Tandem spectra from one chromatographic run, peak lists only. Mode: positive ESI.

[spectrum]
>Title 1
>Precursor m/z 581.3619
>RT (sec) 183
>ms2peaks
[257.1631, 10.44]
[285.1591, 8.85]
[299.1748, 27.86]
[300.1823, 55.57]
[301.1871, 15.93]
[315.1668, 5.98]
[329.1850, 7.62]
[394.2115, 10.74]
[422.2415, 54.83]
[423.2487, 34.59]
[424.2577, 100.00]
[425.2621, 37.13]
[426.2661, 6.09]
[547.3254, 14.47]
[548.3373, 7.48]
[549.3442, 50.63]
[550.3474, 21.25]
[578.4111, 8.89]

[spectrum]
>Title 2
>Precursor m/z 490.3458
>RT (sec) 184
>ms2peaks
[121.0634, 5.44]
[161.0954, 5.11]
[161.1314, 17.93]
[165.0900, 5.19]
[178.1216, 4.58]
[255.2101, 18.15]
[273.2206, 51.86]
[274.2242, 10.36]
[383.2935, 30.62]
[384.2968, 7.98]
[412.3202, 33.37]
[413.3227, 9.91]
[430.3307, 100.00]
[431.3340, 29.39]
[432.3374, 3.88]
[472.3410, 15.47]
[473.3453, 4.57]
[490.3518, 43.07]

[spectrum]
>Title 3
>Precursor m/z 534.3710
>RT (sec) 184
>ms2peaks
[161.0960, 7.20]
[161.1310, 7.93]
[165.0895, 7.76]
[178.1201, 7.66]
[255.2098, 8.02]
[281.2256, 16.32]
[299.2368, 43.77]
[300.2389, 6.23]
[317.2471, 25.39]
[427.3200, 30.52]
[428.3227, 8.50]
[456.3476, 35.25]
[457.3507, 13.87]
[474.3583, 100.00]
[475.3604, 34.13]
[476.3659, 6.24]
[516.3651, 18.60]
[534.3790, 54.30]

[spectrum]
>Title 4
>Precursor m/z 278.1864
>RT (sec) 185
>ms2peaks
[91.0527, 17.46]
[105.0686, 33.47]
[115.0525, 12.30]
[117.0684, 46.04]
[129.0687, 18.48]
[155.0843, 32.32]
[178.0775, 33.64]
[179.0845, 37.82]
[191.0848, 100.00]
[192.0902, 26.59]
[193.0992, 14.90]
[203.0843, 34.30]
[204.0917, 32.79]
[205.1004, 53.81]
[218.1089, 69.82]
[233.1321, 65.92]
[234.1351, 12.03]
[278.1898, 22.68]

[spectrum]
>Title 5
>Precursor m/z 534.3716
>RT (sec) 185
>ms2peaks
[147.1181, 5.28]
[161.0951, 7.35]
[161.1318, 11.08]
[165.0898, 9.19]
[178.1206, 11.63]
[255.2109, 7.09]
[281.2263, 12.55]
[299.2358, 39.38]
[300.2383, 6.62]
[317.2462, 27.69]
[427.3209, 26.56]
[428.3244, 9.53]
[456.3474, 28.15]
[457.3488, 8.14]
[474.3572, 100.00]
[475.3613, 30.42]
[516.3676, 15.64]
[517.3672, 7.35]

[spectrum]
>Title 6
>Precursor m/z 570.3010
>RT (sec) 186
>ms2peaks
[161.1317, 18.60]
[165.0900, 7.50]
[178.1217, 8.17]
[255.2112, 17.53]
[273.2198, 49.22]
[274.2233, 11.54]
[383.2928, 26.83]
[384.2957, 10.06]
[412.3223, 42.09]
[430.3302, 100.00]
[431.3347, 38.11]
[472.3407, 15.16]
[490.3510, 63.48]
[491.3556, 29.39]
[510.2903, 23.12]
[511.2946, 6.91]
[552.2952, 9.06]
[570.3082, 10.49]

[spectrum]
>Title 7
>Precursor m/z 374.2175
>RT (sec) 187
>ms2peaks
[119.0770, 5.34]
[187.1076, 5.47]
[205.0854, 5.28]
[206.0809, 6.17]
[217.0871, 5.98]
[220.0986, 15.70]
[221.1082, 17.86]
[225.0846, 6.42]
[234.1146, 6.29]
[235.1248, 31.79]
[236.1288, 14.37]
[249.1395, 59.52]
[250.1451, 100.00]
[251.1526, 26.07]
[297.9894, 5.34]
[313.9583, 5.28]
[314.2112, 6.68]
[331.9541, 7.82]

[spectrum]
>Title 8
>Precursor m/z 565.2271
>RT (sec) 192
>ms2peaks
[121.0639, 17.08]
[147.0416, 5.87]
[164.0700, 10.01]
[171.0447, 5.34]
[223.0757, 8.06]
[237.0928, 9.14]
[247.0757, 28.47]
[248.0728, 6.60]
[263.0675, 14.39]
[264.0719, 6.56]
[265.0852, 100.00]
[266.0872, 21.01]
[291.0644, 44.95]
[292.0709, 7.71]
[402.1670, 9.63]
[403.1653, 5.76]
[420.2318, 5.40]
[563.3488, 10.69]

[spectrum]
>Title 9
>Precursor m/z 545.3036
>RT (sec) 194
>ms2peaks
[177.0956, 9.33]
[189.0589, 9.67]
[243.1501, 8.65]
[253.1386, 17.78]
[255.1449, 11.24]
[270.1356, 11.17]
[276.1015, 8.44]
[300.1861, 23.50]
[303.1657, 10.63]
[404.1936, 26.08]
[405.2072, 11.03]
[406.2188, 16.96]
[419.2061, 11.10]
[420.2251, 100.00]
[421.2256, 22.82]
[422.2367, 16.69]
[424.2612, 9.13]
[543.3362, 16.55]

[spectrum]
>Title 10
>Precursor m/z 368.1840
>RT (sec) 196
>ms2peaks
[91.0530, 14.20]
[93.0722, 8.90]
[95.0474, 10.88]
[107.0847, 8.97]
[117.0670, 13.84]
[119.0818, 13.64]
[129.0694, 10.74]
[131.0824, 10.38]
[132.0108, 100.00]
[145.0996, 12.15]
[159.1127, 10.17]
[161.1300, 17.72]
[166.0711, 9.81]
[186.0536, 9.04]
[262.1634, 28.03]
[308.1677, 28.61]
[309.1676, 10.60]
[322.1797, 20.62]

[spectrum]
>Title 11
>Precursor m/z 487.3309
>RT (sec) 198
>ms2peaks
[109.0984, 16.35]
[121.0652, 14.99]
[135.0795, 32.37]
[145.0965, 14.86]
[149.0968, 25.98]
[159.1166, 13.31]
[161.1301, 27.51]
[255.2103, 78.22]
[271.2057, 83.79]
[272.2044, 19.51]
[273.2184, 82.57]
[381.2821, 26.68]
[410.3058, 28.49]
[412.3219, 23.25]
[428.3138, 100.00]
[429.3278, 21.64]
[430.3273, 36.11]
[470.3271, 28.22]

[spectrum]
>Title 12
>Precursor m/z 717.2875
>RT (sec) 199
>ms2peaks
[121.0631, 6.89]
[136.0761, 9.91]
[163.0703, 8.76]
[173.0784, 7.18]
[180.1015, 12.27]
[193.0797, 7.39]
[217.0962, 8.47]
[225.1399, 8.69]
[226.1419, 7.18]
[290.1676, 7.90]
[329.1830, 6.82]
[428.3115, 7.54]
[477.2497, 8.54]
[580.2650, 9.48]
[581.2712, 16.94]
[715.2551, 7.54]
[715.3139, 8.69]
[717.2949, 100.00]

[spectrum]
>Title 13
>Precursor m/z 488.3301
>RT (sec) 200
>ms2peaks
[121.0634, 8.11]
[161.0947, 9.11]
[161.1314, 26.17]
[255.2104, 12.33]
[271.2050, 71.24]
[272.2092, 14.78]
[273.2207, 14.67]
[381.2779, 31.47]
[382.2823, 8.64]
[383.2928, 9.51]
[410.3052, 37.48]
[411.3077, 10.95]
[412.3201, 10.51]
[428.3155, 100.00]
[429.3186, 30.03]
[430.3302, 29.13]
[470.3259, 12.90]
[488.3362, 31.30]

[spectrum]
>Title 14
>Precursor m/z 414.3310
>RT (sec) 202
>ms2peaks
[124.1099, 3.40]
[126.1263, 4.57]
[133.0987, 3.00]
[147.1153, 7.39]
[157.1009, 12.08]
[159.1149, 6.02]
[161.1331, 3.41]
[171.1162, 4.00]
[175.1107, 5.11]
[197.1322, 3.25]
[230.1221, 3.49]
[253.1948, 35.30]
[254.2001, 5.43]
[271.2033, 22.90]
[272.2073, 3.80]
[396.3250, 29.61]
[397.3278, 6.67]
[414.3367, 100.00]

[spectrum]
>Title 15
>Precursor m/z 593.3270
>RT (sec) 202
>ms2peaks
[91.0513, 4.30]
[180.1021, 48.54]
[181.0997, 4.92]
[233.1525, 4.71]
[255.1289, 6.12]
[289.1500, 5.00]
[299.0493, 9.59]
[299.1338, 4.17]
[300.0645, 7.32]
[301.1547, 100.00]
[302.1566, 33.08]
[303.1692, 11.99]
[345.1886, 11.74]
[466.2419, 6.65]
[470.2584, 21.46]
[489.2920, 4.67]
[545.2830, 4.51]
[591.3211, 4.09]

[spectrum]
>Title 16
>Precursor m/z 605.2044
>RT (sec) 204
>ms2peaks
[126.0899, 2.61]
[137.0218, 2.07]
[168.1002, 2.92]
[180.1010, 2.65]
[229.1296, 2.63]
[271.1456, 2.32]
[289.1565, 2.83]
[315.0490, 16.93]
[316.0537, 2.63]
[406.0917, 14.40]
[462.1276, 2.39]
[478.1102, 2.91]
[479.1224, 13.24]
[480.1276, 100.00]
[480.2536, 2.49]
[481.1306, 30.27]
[482.1353, 4.99]
[605.2103, 5.27]

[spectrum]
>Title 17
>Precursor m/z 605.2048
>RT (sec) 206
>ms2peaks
[126.0891, 3.37]
[168.1025, 1.46]
[178.0879, 1.18]
[197.0774, 1.25]
[289.1508, 1.16]
[300.1494, 1.07]
[303.0482, 1.06]
[315.0486, 14.44]
[316.0544, 1.99]
[406.0937, 4.35]
[407.0972, 1.12]
[420.1081, 1.33]
[479.1212, 4.37]
[480.1288, 100.00]
[481.1320, 29.42]
[482.1356, 5.26]
[603.1957, 1.09]
[605.2127, 4.23]

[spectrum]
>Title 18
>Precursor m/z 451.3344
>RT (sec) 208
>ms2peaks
[86.0581, 5.85]
[107.0831, 4.85]
[123.1122, 5.39]
[145.0996, 6.47]
[157.1038, 5.91]
[169.0962, 5.55]
[171.1154, 9.70]
[213.1627, 9.72]
[258.0338, 15.27]
[286.0267, 100.00]
[287.0257, 15.09]
[288.0236, 53.61]
[289.0242, 9.18]
[318.0525, 15.34]
[320.0523, 5.16]
[327.1373, 5.21]
[364.0930, 8.10]
[397.3076, 8.17]

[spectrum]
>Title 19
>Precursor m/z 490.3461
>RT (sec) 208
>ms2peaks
[121.0632, 5.81]
[161.0950, 5.20]
[161.1316, 7.23]
[165.0896, 5.57]
[178.1221, 5.35]
[255.2098, 30.66]
[256.2138, 6.23]
[273.2206, 44.92]
[274.2240, 9.28]
[383.2933, 28.59]
[384.2973, 7.27]
[412.3200, 30.47]
[413.3227, 9.09]
[430.3301, 100.00]
[431.3338, 28.96]
[472.3413, 14.84]
[473.3444, 4.88]
[490.3514, 44.48]

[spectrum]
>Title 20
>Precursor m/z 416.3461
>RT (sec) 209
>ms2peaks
[114.0894, 1.26]
[124.1108, 1.23]
[126.1263, 1.67]
[133.1002, 0.91]
[145.0994, 1.47]
[147.1154, 2.77]
[159.1158, 2.05]
[161.1315, 16.61]
[162.1347, 2.40]
[163.1107, 0.94]
[173.1307, 1.15]
[255.2100, 14.18]
[256.2133, 2.65]
[273.2207, 18.37]
[274.2245, 3.63]
[398.3400, 16.85]
[399.3432, 4.97]
[416.3509, 100.00]

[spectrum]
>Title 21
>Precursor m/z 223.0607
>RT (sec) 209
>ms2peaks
[151.0260, 5.83]
[156.9382, 4.99]
[169.0325, 23.51]
[170.0329, 9.57]
[171.0091, 10.51]
[172.0127, 5.30]
[189.0146, 5.57]
[191.0018, 65.72]
[191.9988, 15.89]
[192.9977, 8.50]
[196.9711, 8.15]
[197.0117, 7.17]
[207.0322, 78.08]
[208.0334, 15.14]
[209.0089, 100.00]
[210.0124, 16.25]
[211.0040, 4.32]
[214.9869, 15.05]

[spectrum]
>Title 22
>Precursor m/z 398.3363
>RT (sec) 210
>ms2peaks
[98.0947, 0.75]
[398.3406, 100.00]

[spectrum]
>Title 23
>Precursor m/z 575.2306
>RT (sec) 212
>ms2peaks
[147.0429, 5.40]
[148.0774, 6.92]
[165.0175, 9.81]
[192.1132, 5.22]
[202.0865, 9.19]
[285.0758, 13.16]
[286.1476, 5.93]
[329.0858, 9.50]
[330.0946, 100.00]
[331.1007, 15.43]
[449.1389, 7.05]
[450.1534, 82.76]
[451.1534, 27.56]
[452.1623, 10.53]
[455.1898, 5.98]
[474.1863, 8.29]
[573.2726, 7.36]
[575.2379, 9.99]

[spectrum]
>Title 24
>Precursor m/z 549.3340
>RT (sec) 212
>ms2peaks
[126.0920, 5.25]
[245.1632, 11.95]
[257.1650, 29.66]
[258.1666, 8.81]
[273.1563, 6.70]
[285.1595, 25.02]
[299.1751, 38.40]
[300.1825, 84.08]
[301.1835, 14.92]
[302.1915, 5.98]
[364.2352, 6.68]
[394.2268, 5.12]
[422.2464, 5.82]
[423.2496, 6.20]
[424.2596, 100.00]
[425.2622, 37.84]
[426.2665, 6.00]
[547.3552, 9.69]

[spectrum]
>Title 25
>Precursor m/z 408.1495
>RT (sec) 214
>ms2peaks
[206.0839, 5.26]
[207.0912, 2.62]
[217.0766, 1.23]
[221.0691, 1.24]
[234.0749, 1.32]
[235.0860, 2.48]
[236.0666, 1.11]
[263.0815, 100.00]
[264.0852, 13.39]
[265.0870, 1.96]
[281.0915, 24.45]
[282.0928, 3.25]
[290.0902, 2.04]
[291.0770, 5.88]
[309.0854, 17.04]
[310.0887, 2.51]
[339.2204, 1.25]
[362.1506, 1.76]

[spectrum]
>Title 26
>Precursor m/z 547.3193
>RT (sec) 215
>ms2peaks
[243.1497, 1.02]
[255.1499, 38.50]
[256.1526, 6.96]
[257.1612, 1.50]
[271.1441, 2.48]
[362.2242, 2.63]
[363.2292, 1.20]
[404.2354, 1.14]
[422.2444, 100.00]
[423.2477, 27.91]
[424.2518, 3.85]
[547.3274, 16.05]

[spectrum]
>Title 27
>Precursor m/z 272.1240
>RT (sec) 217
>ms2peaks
[81.0721, 4.53]
[106.0878, 3.43]
[115.0520, 23.80]
[116.0566, 7.17]
[135.0443, 48.32]
[143.0477, 26.12]
[159.0420, 11.78]
[171.0416, 20.92]
[172.0501, 5.28]
[173.0565, 11.51]
[174.0638, 6.34]
[180.0704, 4.10]
[183.1721, 3.35]
[195.1411, 4.37]
[201.0535, 100.00]
[202.0584, 10.96]
[240.1187, 4.49]
[254.2454, 3.78]

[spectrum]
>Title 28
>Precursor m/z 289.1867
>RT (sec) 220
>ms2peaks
[184.1101, 8.94]
[199.0844, 30.47]
[213.1031, 62.26]
[214.1068, 21.52]
[227.1167, 11.58]
[228.1260, 100.00]
[229.1299, 24.80]
[231.1503, 17.58]
[241.1333, 9.61]
[242.1442, 11.14]
[243.1497, 95.85]
[244.1536, 22.57]
[245.1301, 9.31]
[257.1637, 46.75]
[258.1723, 81.20]
[259.1441, 44.29]
[259.1766, 10.72]
[274.1692, 10.84]

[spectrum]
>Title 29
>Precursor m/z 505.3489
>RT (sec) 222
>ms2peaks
[105.0690, 1.37]
[179.0709, 1.40]
[227.1586, 1.33]
[241.1711, 4.46]
[255.1352, 2.57]
[255.1851, 100.00]
[256.1368, 1.82]
[256.1916, 72.02]
[257.1612, 1.62]
[257.1960, 13.13]
[258.2028, 2.08]
[378.2578, 1.98]
[379.2574, 4.01]
[380.2686, 14.88]
[381.2740, 11.82]
[382.2799, 4.32]
[503.3324, 3.92]
[505.3551, 11.35]

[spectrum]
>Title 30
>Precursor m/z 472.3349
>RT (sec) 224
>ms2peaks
[123.0803, 6.58]
[149.0952, 16.27]
[161.1317, 24.71]
[162.1317, 8.67]
[163.1129, 10.52]
[175.1495, 6.29]
[253.1951, 6.40]
[271.2052, 100.00]
[272.2090, 21.39]
[383.2971, 26.73]
[384.2926, 7.34]
[394.3096, 12.07]
[395.3077, 9.84]
[412.3187, 68.12]
[413.3219, 27.76]
[414.3349, 6.02]
[454.3301, 5.87]
[472.3388, 15.87]

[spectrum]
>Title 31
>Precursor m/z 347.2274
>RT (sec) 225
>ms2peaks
[130.0639, 28.96]
[132.0799, 12.51]
[136.0617, 12.60]
[149.0702, 60.11]
[158.0583, 21.00]
[159.0678, 23.12]
[161.0694, 23.01]
[172.0751, 12.42]
[175.0858, 100.00]
[176.0909, 13.39]
[192.0647, 29.05]
[218.0808, 59.52]
[219.0819, 15.54]
[221.0921, 59.18]
[244.2050, 17.07]
[270.1841, 17.98]
[287.2121, 48.00]
[330.2102, 13.55]

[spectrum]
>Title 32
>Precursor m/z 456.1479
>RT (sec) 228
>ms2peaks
[121.0646, 2.10]
[149.0945, 2.24]
[185.1311, 2.56]
[201.1644, 1.98]
[206.0831, 6.11]
[207.0846, 2.99]
[213.1613, 2.99]
[235.0857, 2.65]
[263.0810, 100.00]
[264.0834, 21.29]
[265.0925, 2.67]
[281.0903, 25.49]
[282.0958, 4.65]
[291.0770, 6.71]
[309.0855, 15.30]
[310.0910, 5.65]
[399.3256, 4.42]
[456.1542, 2.53]

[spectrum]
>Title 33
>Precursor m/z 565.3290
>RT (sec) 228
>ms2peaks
[122.0940, 17.09]
[148.0738, 6.12]
[149.0806, 8.32]
[150.0922, 22.84]
[180.1016, 31.59]
[181.1023, 9.44]
[245.1632, 8.64]
[247.1793, 6.77]
[273.1615, 17.98]
[275.1758, 11.89]
[291.1700, 100.00]
[292.1740, 20.24]
[293.1876, 7.12]
[420.2285, 10.52]
[422.2483, 5.72]
[440.2472, 6.57]
[563.3632, 5.66]
[565.3293, 7.57]

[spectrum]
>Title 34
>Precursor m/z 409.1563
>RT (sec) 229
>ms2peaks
[105.0679, 0.93]
[136.0775, 0.91]
[147.1163, 2.30]
[159.1191, 1.90]
[161.1300, 1.28]
[163.0846, 1.12]
[181.0847, 1.08]
[185.1383, 0.95]
[187.1403, 0.89]
[213.1635, 1.36]
[242.0723, 1.43]
[283.1451, 1.26]
[289.1028, 2.34]
[339.2160, 2.48]
[339.2544, 1.17]
[340.2171, 2.03]
[356.2580, 0.97]
[409.1616, 100.00]

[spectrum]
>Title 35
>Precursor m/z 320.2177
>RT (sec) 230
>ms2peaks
[98.0581, 10.80]
[105.0507, 3.63]
[107.0483, 3.80]
[123.0429, 45.56]
[138.0880, 5.06]
[140.1072, 9.78]
[149.0591, 7.38]
[150.1022, 4.34]
[168.1329, 5.02]
[175.1513, 3.84]
[180.0981, 4.56]
[187.1072, 4.01]
[189.0385, 4.72]
[200.1238, 3.46]
[242.0606, 3.96]
[276.1506, 3.46]
[289.1075, 4.64]
[320.2188, 100.00]

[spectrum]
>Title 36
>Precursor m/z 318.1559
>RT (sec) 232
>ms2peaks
[107.0717, 4.93]
[109.1012, 5.05]
[120.0771, 7.26]
[121.0886, 9.85]
[123.0758, 5.30]
[136.1021, 4.86]
[138.0867, 8.90]
[175.1508, 5.94]
[180.1024, 100.00]
[181.1038, 13.38]
[182.0511, 6.12]
[192.9996, 4.93]
[206.0520, 20.84]
[224.0599, 24.88]
[240.0570, 9.47]
[242.0691, 62.55]
[243.0699, 5.94]
[258.0630, 5.75]

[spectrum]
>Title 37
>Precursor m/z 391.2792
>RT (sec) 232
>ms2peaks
[107.0835, 14.18]
[133.0994, 15.17]
[145.0995, 15.89]
[147.1150, 20.39]
[159.1155, 18.76]
[161.1316, 17.19]
[173.1309, 12.06]
[187.1461, 15.76]
[199.1474, 23.67]
[201.1630, 26.59]
[213.1633, 18.70]
[215.1786, 100.00]
[216.1822, 15.33]
[261.1846, 12.81]
[309.2566, 24.77]
[327.2682, 48.71]
[337.2524, 15.31]
[355.2625, 27.54]

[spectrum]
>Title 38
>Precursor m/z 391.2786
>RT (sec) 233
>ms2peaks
[107.0838, 14.00]
[119.0838, 11.99]
[121.0990, 11.19]
[133.1000, 15.64]
[145.0991, 16.38]
[147.1165, 28.32]
[159.1163, 16.17]
[161.1326, 17.90]
[199.1469, 20.90]
[201.1637, 36.79]
[213.1639, 20.67]
[215.1787, 100.00]
[216.1802, 16.81]
[309.2568, 24.74]
[327.2676, 42.97]
[328.2729, 11.13]
[337.2500, 11.41]
[355.2612, 22.07]

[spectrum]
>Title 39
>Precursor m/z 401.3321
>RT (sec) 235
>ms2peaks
[107.0839, 37.67]
[115.9598, 82.94]
[121.0988, 35.42]
[133.9676, 100.00]
[147.1171, 77.34]
[151.9814, 46.43]
[157.1021, 34.75]
[159.1145, 44.39]
[161.1338, 86.76]
[173.1322, 38.79]
[175.1509, 34.30]
[177.1259, 36.56]
[187.1470, 38.34]
[213.1648, 42.61]
[215.1782, 37.00]
[383.3282, 40.35]
[398.3428, 43.50]
[399.3440, 86.76]

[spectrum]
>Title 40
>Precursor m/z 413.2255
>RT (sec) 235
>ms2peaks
[98.9830, 39.33]
[107.0874, 23.69]
[109.0973, 17.35]
[125.0972, 10.24]
[126.1220, 9.99]
[135.1158, 10.91]
[147.1147, 12.52]
[155.0095, 63.28]
[157.0971, 11.42]
[161.1298, 41.70]
[178.1266, 9.99]
[179.1792, 12.44]
[199.1411, 13.11]
[240.2334, 15.99]
[271.2250, 100.00]
[272.2212, 9.90]
[273.2275, 10.32]
[396.3275, 15.65]

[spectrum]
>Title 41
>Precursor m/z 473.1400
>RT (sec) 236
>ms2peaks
[121.0996, 19.70]
[133.1018, 15.54]
[135.1164, 17.29]
[145.1000, 21.31]
[147.1151, 9.95]
[149.1303, 12.78]
[165.0889, 11.30]
[173.1308, 15.81]
[175.1489, 9.89]
[177.1628, 15.60]
[187.1492, 14.87]
[199.1492, 13.92]
[201.1638, 13.92]
[205.1573, 36.11]
[361.1412, 10.22]
[414.3312, 12.44]
[465.2563, 9.82]
[473.1421, 100.00]

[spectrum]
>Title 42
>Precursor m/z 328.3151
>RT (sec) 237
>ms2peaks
[107.0848, 6.53]
[123.0422, 19.02]
[131.0476, 7.45]
[147.0416, 20.90]
[149.0551, 6.43]
[157.0659, 7.40]
[163.0728, 8.26]
[170.1564, 7.06]
[175.0388, 39.14]
[175.0722, 6.82]
[185.0582, 9.80]
[186.2175, 15.04]
[188.1653, 17.20]
[189.1143, 6.53]
[201.0878, 6.87]
[213.0529, 7.30]
[243.0600, 6.77]
[328.3198, 100.00]

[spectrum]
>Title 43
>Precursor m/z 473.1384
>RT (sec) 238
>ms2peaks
[121.1029, 7.07]
[133.1029, 7.92]
[145.0960, 8.96]
[147.1177, 10.96]
[149.1329, 6.88]
[159.1159, 9.30]
[161.1325, 16.25]
[177.1603, 13.66]
[189.1663, 8.48]
[191.1400, 7.18]
[191.1760, 7.85]
[201.1626, 15.41]
[203.1802, 8.37]
[205.1592, 11.18]
[206.1660, 6.99]
[361.1356, 7.81]
[471.3129, 9.22]
[473.1433, 100.00]

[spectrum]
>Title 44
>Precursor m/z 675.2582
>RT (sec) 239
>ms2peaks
[159.1111, 2.48]
[321.1700, 2.18]
[339.1567, 2.16]
[497.1622, 2.14]
[555.1812, 8.60]
[556.1783, 4.29]
[573.1919, 3.56]
[617.2326, 3.79]
[618.2260, 2.46]
[643.2471, 3.04]
[644.2368, 6.18]
[645.2594, 3.71]
[646.2719, 2.30]
[647.2555, 2.10]
[660.2435, 17.47]
[661.2443, 8.22]
[662.2356, 4.17]
[675.2655, 100.00]

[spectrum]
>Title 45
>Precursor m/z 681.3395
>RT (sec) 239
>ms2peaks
[119.0877, 2.52]
[180.1022, 3.82]
[192.1017, 2.46]
[197.0753, 2.35]
[209.0839, 2.86]
[243.0888, 24.10]
[244.0940, 6.14]
[285.1255, 2.55]
[377.0406, 2.55]
[377.1472, 24.61]
[378.1527, 100.00]
[379.1541, 23.61]
[380.1652, 3.85]
[563.2773, 8.33]
[564.2607, 2.49]
[678.2693, 5.18]
[679.2711, 2.55]
[679.3286, 3.94]

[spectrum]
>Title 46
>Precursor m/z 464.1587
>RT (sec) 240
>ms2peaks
[185.1362, 10.92]
[191.1054, 17.10]
[201.0818, 12.84]
[242.1113, 10.60]
[254.1018, 14.97]
[255.1144, 22.42]
[256.1236, 19.45]
[257.1344, 21.79]
[258.1387, 10.12]
[270.1059, 12.73]
[270.1386, 68.51]
[271.1429, 29.03]
[271.2052, 10.28]
[282.1390, 33.79]
[296.1599, 27.27]
[297.1635, 36.23]
[386.1860, 20.46]
[464.1653, 100.00]

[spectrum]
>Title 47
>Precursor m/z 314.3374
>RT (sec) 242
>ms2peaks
[100.1113, 9.94]
[143.0872, 9.94]
[145.0612, 11.31]
[147.0721, 9.69]
[147.1103, 15.28]
[149.0573, 18.88]
[156.1763, 23.11]
[174.1832, 45.60]
[175.1870, 14.04]
[184.2038, 10.06]
[186.2202, 100.00]
[212.1044, 14.41]
[254.2564, 11.31]
[268.2112, 13.05]
[312.2377, 23.97]

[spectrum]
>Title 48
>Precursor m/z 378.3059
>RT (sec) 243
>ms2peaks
[95.0590, 7.40]
[107.0582, 3.73]
[133.9710, 2.71]
[137.0591, 4.11]
[159.0767, 1.81]
[167.0720, 2.32]
[239.0700, 2.78]
[240.2650, 3.38]
[270.0344, 1.88]
[305.2933, 100.00]
[306.2979, 17.90]
[317.2945, 5.85]
[332.3041, 39.36]
[333.3065, 10.68]
[334.2731, 2.41]
[334.3200, 18.26]
[335.3198, 4.44]
[378.3104, 35.28]

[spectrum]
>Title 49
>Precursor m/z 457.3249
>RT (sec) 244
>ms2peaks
[107.0878, 5.95]
[119.0836, 6.68]
[133.0983, 10.57]
[137.0936, 7.04]
[149.0957, 17.19]
[151.0764, 5.47]
[161.1290, 5.65]
[165.0929, 24.71]
[177.0844, 8.32]
[177.1605, 5.95]
[180.1054, 6.07]
[187.1474, 13.78]
[189.1652, 6.74]
[191.1440, 8.07]
[285.1852, 7.95]
[297.1417, 6.38]
[414.3004, 6.32]
[457.3285, 100.00]

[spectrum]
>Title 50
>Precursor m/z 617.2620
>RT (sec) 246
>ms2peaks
[95.0794, 12.32]
[109.0989, 9.44]
[180.1009, 11.16]
[265.0028, 12.95]
[283.0190, 100.00]
[284.0240, 17.79]
[331.9545, 18.96]
[335.2527, 31.67]
[336.2587, 11.47]
[393.9704, 13.96]
[438.2049, 10.46]
[475.9871, 8.66]
[477.9886, 8.89]
[540.0058, 40.72]
[558.0151, 25.51]
[615.3533, 13.81]
[615.4274, 9.05]
[617.2679, 18.33]

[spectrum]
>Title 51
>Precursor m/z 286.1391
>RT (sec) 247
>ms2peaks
[112.0752, 1.40]
[115.0529, 15.27]
[116.0573, 1.71]
[135.0434, 24.28]
[136.0462, 1.10]
[143.0478, 24.26]
[144.0523, 4.19]
[145.0593, 1.98]
[151.0962, 4.24]
[159.0442, 5.77]
[171.0423, 18.75]
[172.0472, 2.78]
[173.0580, 5.01]
[174.0654, 1.59]
[189.0497, 1.39]
[201.0539, 100.00]
[202.0570, 12.85]
[286.1429, 6.84]

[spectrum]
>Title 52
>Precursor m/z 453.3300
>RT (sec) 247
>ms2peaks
[105.0677, 18.77]
[109.0981, 21.58]
[119.0841, 47.05]
[121.1004, 33.37]
[133.1001, 44.21]
[145.0990, 49.51]
[159.1151, 60.69]
[173.1259, 28.32]
[175.1484, 39.89]
[187.1472, 57.13]
[189.1624, 100.00]
[201.1632, 98.73]
[202.1649, 23.99]
[203.1793, 23.28]
[213.1628, 37.35]
[215.1782, 39.77]
[219.1743, 45.09]
[407.3316, 20.76]

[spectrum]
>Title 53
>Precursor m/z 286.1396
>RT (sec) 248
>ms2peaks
[112.0741, 1.46]
[115.0525, 21.59]
[116.0561, 1.93]
[135.0426, 24.43]
[136.0470, 2.41]
[143.0479, 24.16]
[144.0512, 2.08]
[151.0982, 2.96]
[159.0429, 5.58]
[171.0433, 22.49]
[172.0464, 2.54]
[173.0589, 8.43]
[201.0538, 100.00]
[202.0573, 12.54]
[203.0609, 1.02]
[286.1438, 6.56]

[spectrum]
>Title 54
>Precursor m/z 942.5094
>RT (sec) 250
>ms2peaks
[143.1157, 13.60]
[171.1132, 26.90]
[290.0846, 44.68]
[313.1835, 11.82]
[341.2119, 11.93]
[359.1386, 21.92]
[387.1307, 66.50]
[388.1357, 18.20]
[472.2242, 20.31]
[473.2225, 17.76]
[499.2842, 10.60]
[500.2177, 100.00]
[501.2141, 31.52]
[613.2975, 48.22]
[614.3058, 33.35]
[700.3304, 14.10]
[753.3459, 12.66]
[753.3760, 17.20]

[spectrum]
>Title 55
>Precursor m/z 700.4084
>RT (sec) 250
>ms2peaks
[98.0402, 5.31]
[169.0464, 4.75]
[203.1026, 4.69]
[286.1389, 9.95]
[299.1945, 5.20]
[306.1748, 4.52]
[308.1252, 100.00]
[309.1270, 29.10]
[326.1292, 5.37]
[357.2361, 4.58]
[398.2382, 17.81]
[406.1122, 5.37]
[413.2673, 9.44]
[415.2816, 18.26]
[416.2920, 6.56]
[453.1632, 4.58]
[479.2124, 5.31]
[563.2636, 10.29]

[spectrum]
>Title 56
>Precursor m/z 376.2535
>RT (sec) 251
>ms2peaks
[107.0844, 8.45]
[121.0992, 6.71]
[133.1003, 6.10]
[135.1147, 8.58]
[147.1161, 10.61]
[161.1323, 7.03]
[201.1616, 6.21]
[208.1446, 8.94]
[209.1279, 32.64]
[215.1806, 7.71]
[218.1276, 16.53]
[275.1738, 15.34]
[292.2003, 31.47]
[293.1863, 20.15]
[302.1862, 39.26]
[303.1899, 7.32]
[357.2767, 6.48]
[376.2587, 100.00]

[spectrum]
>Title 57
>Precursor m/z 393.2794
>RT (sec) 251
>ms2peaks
[109.0979, 2.50]
[149.0210, 5.16]
[161.1315, 2.92]
[208.1461, 5.92]
[209.1275, 12.29]
[210.1184, 3.21]
[219.1129, 3.59]
[275.1764, 7.64]
[292.2008, 18.01]
[293.1874, 15.76]
[294.2068, 2.94]
[302.1862, 18.75]
[303.1878, 6.56]
[358.2410, 2.47]
[376.1938, 3.90]
[376.2580, 100.00]
[377.2608, 21.66]
[378.2594, 5.20]

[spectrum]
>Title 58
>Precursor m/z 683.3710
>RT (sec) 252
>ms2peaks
[135.1181, 4.82]
[161.0970, 5.69]
[175.0761, 6.46]
[182.0789, 5.02]
[195.0940, 4.46]
[267.1734, 5.02]
[285.1825, 4.51]
[293.2160, 5.33]
[333.2077, 5.79]
[378.1483, 12.71]
[379.1553, 7.69]
[398.1961, 9.94]
[398.2440, 100.00]
[399.1839, 5.13]
[399.2446, 36.04]
[410.1964, 5.38]
[475.1880, 4.92]
[563.2460, 6.05]

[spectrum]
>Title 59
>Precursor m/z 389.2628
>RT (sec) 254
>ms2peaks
[119.0829, 20.48]
[133.1011, 24.22]
[145.0999, 20.01]
[147.1150, 15.97]
[159.1155, 21.47]
[161.1315, 23.71]
[171.1142, 15.16]
[199.1486, 17.26]
[211.1497, 22.63]
[213.1624, 22.02]
[215.1794, 100.00]
[216.1832, 17.04]
[225.1619, 12.41]
[229.1555, 20.23]
[325.2536, 99.02]
[326.2548, 12.79]
[335.2353, 18.93]
[353.2444, 25.24]

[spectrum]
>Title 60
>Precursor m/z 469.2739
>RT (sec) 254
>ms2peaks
[91.0523, 25.76]
[95.0809, 21.89]
[97.0271, 15.94]
[101.0223, 31.81]
[119.0831, 18.27]
[121.0997, 52.10]
[131.0837, 42.48]
[133.0969, 33.30]
[135.1152, 39.43]
[145.1004, 31.15]
[147.1144, 19.31]
[149.1319, 27.42]
[159.1169, 40.53]
[173.1316, 21.28]
[215.1776, 23.61]
[233.1895, 19.86]
[307.2271, 100.00]
[308.2305, 19.43]

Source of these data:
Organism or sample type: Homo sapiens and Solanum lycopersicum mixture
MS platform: maXis
Study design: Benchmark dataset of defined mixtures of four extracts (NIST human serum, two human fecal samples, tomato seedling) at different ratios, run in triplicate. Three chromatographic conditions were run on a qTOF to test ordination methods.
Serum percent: 0
Extract: 70/30 methanol/water, SPE Oasis HLB
Material: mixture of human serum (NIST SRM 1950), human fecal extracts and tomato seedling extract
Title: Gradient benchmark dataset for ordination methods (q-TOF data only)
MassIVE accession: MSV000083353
